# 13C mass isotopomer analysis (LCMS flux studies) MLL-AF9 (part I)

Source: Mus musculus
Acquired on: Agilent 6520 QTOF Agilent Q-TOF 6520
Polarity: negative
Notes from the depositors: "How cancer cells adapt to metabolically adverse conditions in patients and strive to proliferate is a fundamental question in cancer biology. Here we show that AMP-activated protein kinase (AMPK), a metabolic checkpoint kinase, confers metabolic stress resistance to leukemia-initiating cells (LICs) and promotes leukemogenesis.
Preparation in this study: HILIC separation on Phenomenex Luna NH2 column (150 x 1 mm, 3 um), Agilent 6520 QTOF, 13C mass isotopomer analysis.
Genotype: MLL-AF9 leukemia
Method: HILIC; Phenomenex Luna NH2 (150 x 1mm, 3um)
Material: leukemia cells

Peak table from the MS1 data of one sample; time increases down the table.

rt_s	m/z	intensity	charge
1168	318.886	1.2e3	-
1168	333.912	1.2e3	-
1173	502.252	1.3e3	-
1173	327.032	1.2e3	-
1174	331.101	2.4e3	-
1174	499.278	1.4e3	-
1175	460.228	1.5e3	-
1175	234.925	1.3e3	-
1176	274.051	2.6e3	-
1177	505.270	1.4e3	-
1178	277.930	1.5e3	-
1178	136.891	1.2e3	-
1179	389.118	1.4e3	-
1181	521.982	3.4e3	1
1181	115.076	1.3e3	-
1182	529.282	1.7e3	-
1184	358.154	1.6e3	-
1184	389.123	1.4e3	-
1186	330.077	1.4e3	-
1188	529.287	2.1e3	-
1188	458.221	1.4e3	-
1191	195.031	1.6e3	-
1191	234.922	1.4e3	-
1191	372.133	1.3e3	-
1192	317.095	1.7e3	-
1194	519.265	1.3e3	-
1195	286.911	1.3e3	-
1195	276.050	1.2e3	-
1196	174.953	2.3e3	-
1196	304.063	1.4e3	-
1197	119.034	2.3e3	-
1197	672.221	1.8e3	-
1197	233.923	1.3e3	-
1198	207.068	1.8e3	-
1201	289.094	1.3e3	-
1202	636.244	2.3e3	1
1203	488.275	1.5e3	-
1203	390.129	1.2e3	-
1204	325.030	2.2e3	-
1204	635.249	1.8e3	-
1204	337.896	1.5e3	-
1205	173.956	1.9e3	-
1205	422.107	1.4e3	-
1207	198.953	2.4e3	-
1210	234.924	1.6e3	-
1210	288.063	1.3e3	-
1211	174.986	1.2e3	-
1212	136.935	3.0e3	-
1212	283.263	1.4e3	-
1212	423.098	1.3e3	-
1214	618.233	2.2e3	-
1214	198.951	2.1e3	-
1215	162.837	2.4e3	-
1215	330.079	1.4e3	-
1219	517.272	1.3e3	-
1221	286.910	1.4e3	-
1222	317.094	1.2e3	-
1226	317.099	1.2e3	-
1227	249.035	3.0e3	-
1227	275.933	1.6e3	-
1228	415.176	1.3e3	-
1230	195.809	1.5e3	-
1231	488.275	1.3e3	-
1232	234.922	1.4e3	-
1232	527.276	1.2e3	-
1233	271.156	1.7e3	-
1234	517.267	1.4e3	-
1236	283.265	1.4e3	-
1237	333.915	1.6e3	-
1237	141.016	1.3e3	-
1238	210.932	3.2e3	-
1238	436.889	1.2e3	-
1239	499.281	1.2e3	-
1241	277.931	1.5e3	-
1241	444.237	1.4e3	-
1244	335.901	1.7e3	-
1244	261.053	1.4e3	-
1244	283.262	1.3e3	-
1244	441.871	1.3e3	-
1244	499.276	1.2e3	-
1245	196.902	1.7e3	-
1246	274.049	1.9e3	-
1248	331.099	2.1e3	-
1248	472.247	1.5e3	-
1248	315.904	1.2e3	-
1248	458.220	1.2e3	-
1249	489.273	1.8e3	-
1249	115.075	1.2e3	-
1250	234.924	1.7e3	-
1251	381.905	1.6e3	-
1252	317.094	1.4e3	-
1257	338.897	1.2e3	-
1260	283.262	1.4e3	1
1261	192.959	1.4e3	-
1261	307.079	1.4e3	-
1262	330.079	1.2e3	-
1263	381.904	1.7e3	-
1265	488.275	1.2e3	-
1266	234.921	2.0e3	-
1266	207.067	1.7e3	-
1266	155.943	1.2e3	-
1267	210.930	3.5e3	-
1268	318.884	1.4e3	-
1271	501.257	1.3e3	-
1272	255.233	1.7e3	-
1273	261.055	1.5e3	-
1275	196.902	1.8e3	-
1279	325.028	1.4e3	-
1281	331.917	4.6e3	-
1281	271.158	1.4e3	-
1282	174.986	1.2e3	-
1283	338.895	1.8e3	-
1284	331.096	1.4e3	-
1284	362.895	1.3e3	-
1285	214.913	2.4e3	-
1286	234.920	2.1e3	-
1286	501.263	1.5e3	-
1287	315.905	1.2e3	-
1288	441.868	1.4e3	-
1291	307.077	1.3e3	-
1292	207.067	1.7e3	-
1292	277.928	1.5e3	-
1294	513.297	1.2e3	-
1297	617.236	1.8e3	-
1298	382.903	1.3e3	-
1303	283.263	1.6e3	-
1306	501.259	1.2e3	-
1306	329.092	1.2e3	-
1307	174.954	2.5e3	-
1307	157.119	1.8e3	-
1307	263.005	1.5e3	-
1309	313.907	3.6e3	-
1309	337.897	2.1e3	-
1309	617.237	1.4e3	-
1312	483.881	1.2e3	-
1313	435.887	1.2e3	-
1315	275.933	2.3e3	-
1316	436.888	1.2e3	-
1317	329.920	4.3e3	-
1318	207.067	1.9e3	-
1318	433.894	1.4e3	-
1318	501.264	1.4e3	-
1322	261.056	1.2e3	-
1322	143.105	1.2e3	-
1324	195.809	1.4e3	-
1324	115.074	1.2e3	-
1325	214.912	2.8e3	-
1325	162.837	2.2e3	-
1327	196.901	2.2e3	-
1327	255.233	1.9e3	-
1327	513.293	1.2e3	-
1329	333.915	1.6e3	-
1330	255.230	1.9e3	-
1331	141.015	1.3e3	-
1332	198.952	2.9e3	-
1332	441.871	1.9e3	-
1333	261.053	1.3e3	-
1333	436.889	1.2e3	-
1337	248.970	2.5e3	-
1338	484.877	1.8e3	-
1341	318.886	1.9e3	-
1344	544.843	1.2e3	-
1345	362.893	1.6e3	-
1347	434.891	2.4e3	-
1348	283.265	1.3e3	-
1349	192.956	1.6e3	-
1349	261.916	1.2e3	-
1353	174.952	2.2e3	1
1354	331.095	1.2e3	-
1355	433.894	1.3e3	-
1356	382.900	1.4e3	-
1356	489.273	1.2e3	-
1360	379.907	3.0e3	-
1360	381.904	2.2e3	-
1360	333.915	1.4e3	-
1361	483.880	1.3e3	-
1361	263.002	1.2e3	-
1362	315.903	1.4e3	-
1362	388.131	1.3e3	-
1364	277.929	1.7e3	-
1368	435.889	1.3e3	-
1369	362.893	1.6e3	-
1370	315.901	1.3e3	-
1373	672.220	1.3e3	-
1373	307.077	1.3e3	-
1374	440.870	4.9e3	-
1374	196.901	2.2e3	-
1374	292.890	1.4e3	-
1375	329.090	1.5e3	-
1376	439.873	2.4e3	-
1376	997.012	1.4e3	-
1377	234.922	2.3e3	-
1377	441.870	1.8e3	-
1378	315.906	1.4e3	-
1381	278.928	1.3e3	-
1383	119.034	2.7e3	-
1385	442.869	1.4e3	-
1391	249.035	1.7e3	-
1396	261.918	1.2e3	-
1397	234.921	2.3e3	-
1399	248.970	2.0e3	-
1400	333.914	1.4e3	-
1402	263.003	1.3e3	-
1404	311.909	3.8e3	-
1404	277.930	1.5e3	-
1413	331.093	1.3e3	-
1418	174.954	2.7e3	-
1423	288.909	1.3e3	-
1425	484.878	1.3e3	-
1426	436.887	1.2e3	-
1426	334.913	1.2e3	-
1428	275.935	1.7e3	-
1433	174.955	2.6e3	-
1441	275.933	1.7e3	-
1442	381.901	1.3e3	-
1445	544.842	1.3e3	1
1446	234.920	2.2e3	-
1447	335.900	3.1e3	-
1447	174.953	2.7e3	-
1449	396.863	2.1e3	-
1451	263.004	1.3e3	-
1451	283.259	1.2e3	-
1452	618.232	1.3e3	-
1454	362.893	1.3e3	-
1457	148.863	1.6e3	-
1458	263.005	1.2e3	-
1460	209.932	1.2e3	-
1462	442.869	1.4e3	-
1463	214.914	2.2e3	-
1464	518.848	1.2e3	-
1468	288.908	1.7e3	-
1468	487.278	1.5e3	-
1469	315.903	1.4e3	-
1478	329.089	1.2e3	-
1479	338.894	2.3e3	-
1481	249.036	1.4e3	-
1481	997.014	1.3e3	-
1486	277.929	1.3e3	-
1489	503.267	1.4e3	-
1490	148.861	1.8e3	-
1506	338.894	2.3e3	-
1515	255.232	1.6e3	-
1517	156.943	1.5e3	-
1522	217.001	3.6e3	-
1526	275.933	1.8e3	-
1534	318.886	1.6e3	-
1535	249.035	1.5e3	-
1536	263.003	1.6e3	-
1538	233.921	2.1e3	-
1539	275.930	1.4e3	-
1539	670.221	1.3e3	-
1543	248.971	1.2e3	-
1554	442.867	1.2e3	-
1557	337.896	3.0e3	-
1563	345.087	1.2e3	-
1564	618.232	1.3e3	-
1569	396.863	2.2e3	-
1570	275.934	1.5e3	-
1571	210.930	4.4e3	-
1571	981.019	3.4e3	1
1573	263.003	1.8e3	-
1574	234.921	2.9e3	-
1574	233.923	2.6e3	-
1574	422.106	1.3e3	-
1576	509.178	1.3e3	-
1578	174.954	3.4e3	-
1579	286.910	3.5e3	1
1579	331.102	1.2e3	-
1580	423.095	1.3e3	-
1582	173.956	3.8e3	-
1582	292.890	3.5e3	-
1582	288.907	1.7e3	-
1582	310.900	1.5e3	-
1582	337.900	1.5e3	-
1582	437.110	1.4e3	-
1582	466.137	1.2e3	-
1583	345.091	2.0e3	-
1583	541.285	1.3e3	-
1584	644.342	1.3e3	-
1585	160.840	2.8e3	-
1585	155.945	2.2e3	-
1585	543.287	1.6e3	-
1585	198.955	1.5e3	-
1585	156.946	1.5e3	-
1585	639.280	1.5e3	-
1585	263.008	1.2e3	-
1585	550.200	1.2e3	-
1585	557.287	1.2e3	-
1586	678.310	2.1e3	-
1586	591.235	1.7e3	-
1586	528.268	1.4e3	-
1586	536.205	1.2e3	-
1586	500.259	1.2e3	-
1586	465.155	1.2e3	-
1586	722.341	1.2e3	-
1587	621.290	1.7e3	-
1587	530.280	1.5e3	-
1587	516.270	1.4e3	-
1587	616.243	1.3e3	-
1587	638.299	1.3e3	-
1587	505.268	1.2e3	-
1588	680.317	2.8e3	-
1588	721.341	2.2e3	1
1588	703.337	2.1e3	1
1588	676.329	1.8e3	-
1588	737.348	1.8e3	-
1588	648.301	1.7e3	-
1588	534.212	1.5e3	-
1588	840.386	1.4e3	-
1588	720.349	1.4e3	-
1588	717.346	1.3e3	-
1588	751.361	1.3e3	-
1589	260.917	2.6e3	-
1589	682.322	1.9e3	-
1589	681.338	1.8e3	-
1589	719.342	1.6e3	-
1589	415.173	1.5e3	-
1589	856.412	1.5e3	-
1589	545.281	1.3e3	-
1589	623.284	1.2e3	-
1590	707.357	3.1e3	-
1590	705.343	2.9e3	1
1590	268.156	2.5e3	-
1590	693.337	2.3e3	-
1590	737.354	2.0e3	-
1590	736.354	1.9e3	-
1590	696.318	1.7e3	-
1590	874.387	1.6e3	-
1590	726.333	1.3e3	-
1590	812.392	1.3e3	-
1590	156.944	1.3e3	-
1590	876.390	1.2e3	-
1590	458.218	1.2e3	-
1590	431.179	1.2e3	-
1591	709.350	2.5e3	-
1591	723.354	2.4e3	1
1591	162.837	2.2e3	-
1591	739.355	2.2e3	1
1591	855.425	2.0e3	-
1591	634.267	1.9e3	-
1591	738.351	1.9e3	-
1591	698.329	1.6e3	-
1591	531.280	1.6e3	-
1591	519.261	1.5e3	-
1591	310.900	1.4e3	-
1591	767.369	1.4e3	-
1591	729.343	1.3e3	-
1591	841.406	1.2e3	-
1591	794.382	1.2e3	-
1592	527.277	2.4e3	1
1592	692.336	1.9e3	-
1592	857.412	1.6e3	-
1592	550.123	1.5e3	-
1592	650.297	1.4e3	-
1592	795.381	1.3e3	-
1592	329.230	1.3e3	-
1592	647.338	1.3e3	-
1592	813.392	1.3e3	1
1592	701.344	1.2e3	-
1593	677.336	2.2e3	-
1593	711.339	2.1e3	-
1593	839.413	2.0e3	-
1593	502.252	1.7e3	-
1593	199.804	1.4e3	-
1593	548.126	1.4e3	-
1593	783.380	1.3e3	1
1593	874.407	1.2e3	-
1593	715.336	1.2e3	-
1594	293.175	4.9e3	-
1594	691.345	2.9e3	-
1594	713.336	1.9e3	-
1594	695.335	1.8e3	-
1594	727.347	1.7e3	-
1594	477.259	1.5e3	-
1594	712.324	1.5e3	-
1594	460.232	1.5e3	-
1594	719.356	1.4e3	-
1594	165.041	1.4e3	-
1594	783.387	1.3e3	1
1594	654.308	1.2e3	-
1595	837.424	2.8e3	-
1595	675.339	2.2e3	-
1595	488.265	1.8e3	-
1595	768.368	1.2e3	-
1595	891.403	1.2e3	1
1595	720.360	1.2e3	-
1596	661.370	3.1e3	-
1596	697.344	2.7e3	-
1596	699.345	2.2e3	-
1596	769.366	1.8e3	-
1596	171.138	1.4e3	-
1596	616.234	1.3e3	-
1596	889.405	1.2e3	-
1597	689.349	3.1e3	-
1597	710.341	2.0e3	-
1597	679.337	2.0e3	-
1597	873.409	1.8e3	-
1597	280.982	1.3e3	-
1597	740.361	1.3e3	-
1597	840.412	1.3e3	-
